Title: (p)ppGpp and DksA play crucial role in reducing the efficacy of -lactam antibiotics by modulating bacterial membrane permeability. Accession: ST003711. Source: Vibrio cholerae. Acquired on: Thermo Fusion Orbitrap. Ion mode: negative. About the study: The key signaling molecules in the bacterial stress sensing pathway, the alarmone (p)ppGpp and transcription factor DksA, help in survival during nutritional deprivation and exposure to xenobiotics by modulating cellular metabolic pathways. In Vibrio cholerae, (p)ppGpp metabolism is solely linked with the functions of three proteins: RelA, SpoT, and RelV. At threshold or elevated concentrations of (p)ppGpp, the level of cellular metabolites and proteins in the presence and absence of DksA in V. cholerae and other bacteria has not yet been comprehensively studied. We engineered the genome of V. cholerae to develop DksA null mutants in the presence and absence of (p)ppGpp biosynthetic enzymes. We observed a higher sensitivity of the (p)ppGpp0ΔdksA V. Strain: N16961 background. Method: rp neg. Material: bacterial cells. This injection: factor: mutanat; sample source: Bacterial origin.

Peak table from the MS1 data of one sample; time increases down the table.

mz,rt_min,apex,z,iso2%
745.030,9.80,1.3e4,-,-
743.034,9.80,1.2e4,-,-
747.045,9.80,1.2e4,-,-
701.023,9.83,3.5e4,-,-
564.992,9.83,2.9e4,-,-
649.011,9.83,2.9e4,-,-
466.994,9.83,2.7e4,-,-
695.033,9.83,2.5e4,-,-
499.002,9.83,2.5e4,-,-
719.014,9.83,2.5e4,-,-
629.005,9.83,2.4e4,-,-
557.005,9.83,2.3e4,-,-
559.002,9.83,2.3e4,-,-
643.020,9.83,2.3e4,-,-
617.024,9.83,2.2e4,-,-
667.002,9.83,2.1e4,-,-
679.057,9.83,2.0e4,-,-
589.029,9.83,2.0e4,-,-
595.022,9.83,1.9e4,-,-
593.005,9.83,1.8e4,-,-
494.989,9.83,1.8e4,-,-
620.999,9.83,1.7e4,-,-
623.013,9.83,1.7e4,-,-
661.066,9.83,1.7e4,-,-
715.002,9.83,1.6e4,-,-
608.999,9.83,1.6e4,-,-
729.018,9.83,1.6e4,-,-
693.017,9.83,1.6e4,-,-
673.030,9.83,1.5e4,-,-
623.032,9.83,1.3e4,-,-
577.030,9.83,1.3e4,-,-
94.995,9.83,1.3e4,-,-
487.000,9.86,3.4e4,-,-
631.020,9.86,3.2e4,-,-
551.013,9.86,3.2e4,-,-
531.008,9.86,3.1e4,-,-
855.462,9.86,2.9e4,-,-
410.988,9.86,2.9e4,-,-
533.022,9.86,2.6e4,-,-
528.992,9.86,2.4e4,-,-
